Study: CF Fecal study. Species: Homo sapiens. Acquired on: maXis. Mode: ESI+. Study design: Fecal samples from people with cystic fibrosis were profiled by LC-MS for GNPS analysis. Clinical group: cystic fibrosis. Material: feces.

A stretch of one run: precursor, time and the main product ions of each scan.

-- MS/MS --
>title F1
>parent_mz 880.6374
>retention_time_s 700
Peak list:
880.630   6
719.577   4
718.587   5
558.535   8
557.532   46
556.530   100
540.526   7
539.524   20
538.521   55
520.510   10
303.315   4
302.298   6
285.296   7
284.295   24
272.261   10
267.283   6
266.286   15
95.085   4

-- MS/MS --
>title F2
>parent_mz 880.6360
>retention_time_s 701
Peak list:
880.634   5
719.587   2
718.578   2
558.538   6
557.533   30
556.531   100
540.523   3
539.522   16
538.588   2
538.520   56
521.516   3
520.509   4
285.299   5
284.295   16
273.259   4
272.257   8
267.284   3
266.284   10

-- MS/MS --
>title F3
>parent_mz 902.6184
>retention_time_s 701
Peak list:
902.617   100
900.767   5
899.778   11
605.506   7

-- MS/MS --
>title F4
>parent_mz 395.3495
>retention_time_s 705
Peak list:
395.349   100
393.298   22
393.213   6

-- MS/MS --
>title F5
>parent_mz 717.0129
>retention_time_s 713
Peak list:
699.557   24
698.555   57
537.508   15
536.506   45
519.494   14
518.495   22
507.498   8
506.486   10
416.301   9
415.302   11
308.294   8
282.279   11
272.258   9
265.270   22
264.268   100
253.273   9
252.267   17
157.122   11

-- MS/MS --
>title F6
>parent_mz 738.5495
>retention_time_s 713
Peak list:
738.548   100
736.529   4
736.443   2
735.607   2
735.460   4
580.551   2
577.502   3
576.505   3
455.290   3
454.290   3
313.272   3
287.183   2
246.176   3
184.072   3
161.134   2
133.092   4

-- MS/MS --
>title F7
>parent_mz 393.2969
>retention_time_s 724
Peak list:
393.295   73
324.266   17
322.255   30
134.095   100

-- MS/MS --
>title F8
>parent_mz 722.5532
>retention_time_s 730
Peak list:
722.554   100
165.088   4

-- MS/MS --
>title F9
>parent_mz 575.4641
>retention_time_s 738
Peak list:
575.464   100
323.262   4
322.238   8
321.242   22
300.259   3

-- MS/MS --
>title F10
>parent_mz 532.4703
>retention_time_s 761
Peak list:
532.471   100
282.280   4

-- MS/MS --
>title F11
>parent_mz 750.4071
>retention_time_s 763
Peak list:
747.484   9
712.383   19
711.378   83
710.380   48
709.382   100
696.365   6
695.345   9
694.342   6
693.338   9
313.271   5

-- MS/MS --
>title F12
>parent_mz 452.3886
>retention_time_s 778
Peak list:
452.387   100
434.382   9
382.337   8
185.134   7
173.133   7
166.119   8

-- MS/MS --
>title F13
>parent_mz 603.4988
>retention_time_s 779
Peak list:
603.499   100
601.523   1
323.248   1
322.243   5
321.240   25
301.263   1
300.260   1
299.256   1

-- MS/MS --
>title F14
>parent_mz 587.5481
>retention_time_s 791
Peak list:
587.664   5
587.548   100
586.451   7

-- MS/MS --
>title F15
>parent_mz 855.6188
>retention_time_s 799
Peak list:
855.614   100
852.680   11
852.548   7
516.327   6
515.320   16
417.260   8
331.285   5
313.274   5

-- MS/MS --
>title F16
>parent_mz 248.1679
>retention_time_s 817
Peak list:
248.171   3
246.167   3
230.140   2
207.143   3
206.140   10
190.111   2
189.113   7
165.113   14
149.094   3
148.088   14
125.090   11
124.087   100
107.059   3

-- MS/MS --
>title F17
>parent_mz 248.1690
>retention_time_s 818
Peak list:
248.169   6
206.136   6
189.111   10
166.110   4
165.113   12
148.087   31
125.089   5
124.087   100
107.061   6

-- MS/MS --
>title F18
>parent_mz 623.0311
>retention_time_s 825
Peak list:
623.039   62
540.008   81
475.989   100
393.967   52
332.943   46
331.949   48
311.948   52
290.928   47
289.942   43
185.944   50
125.990   46

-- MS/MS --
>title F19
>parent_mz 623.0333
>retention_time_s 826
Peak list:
623.029   100
558.021   28
541.016   21
540.006   36
494.003   21
477.992   21
475.990   49
415.965   18
413.977   24
393.972   39
353.957   17
351.950   26
331.953   27
290.924   27
289.941   46
245.938   22
232.930   19

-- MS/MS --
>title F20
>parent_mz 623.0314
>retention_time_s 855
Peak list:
623.029   100
558.025   40
540.005   91
494.008   30
477.997   51
475.995   56
455.985   35
415.970   44
413.974   35
411.983   24
393.973   24
391.975   34
331.951   39
289.943   22
287.948   20
269.932   22
250.915   20
245.935   21

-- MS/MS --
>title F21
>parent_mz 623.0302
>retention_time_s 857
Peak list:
623.032   82
558.017   32
540.005   92
477.986   32
477.006   22
455.988   42
415.967   38
413.978   19
393.972   100
353.954   21
351.956   56
329.963   21
311.950   21
309.952   31
291.940   23
285.952   23
245.935   21
125.994   24

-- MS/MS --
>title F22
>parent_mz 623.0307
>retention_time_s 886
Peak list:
623.026   100
558.016   20
541.015   19
540.005   85
478.988   20
477.986   34
475.992   40
455.985   40
415.972   18
414.975   25
393.966   43
391.975   18
351.961   22
331.952   28
291.936   20
269.935   21
212.914   24
204.973   25

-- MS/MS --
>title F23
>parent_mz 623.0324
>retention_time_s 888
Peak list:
623.032   100
558.008   33
540.004   82
477.987   68
475.992   62
455.984   33
435.985   24
415.968   37
413.983   52
393.975   78
375.962   20
351.963   44
331.953   62
329.959   27
311.943   42
289.939   32
287.947   20
212.915   30
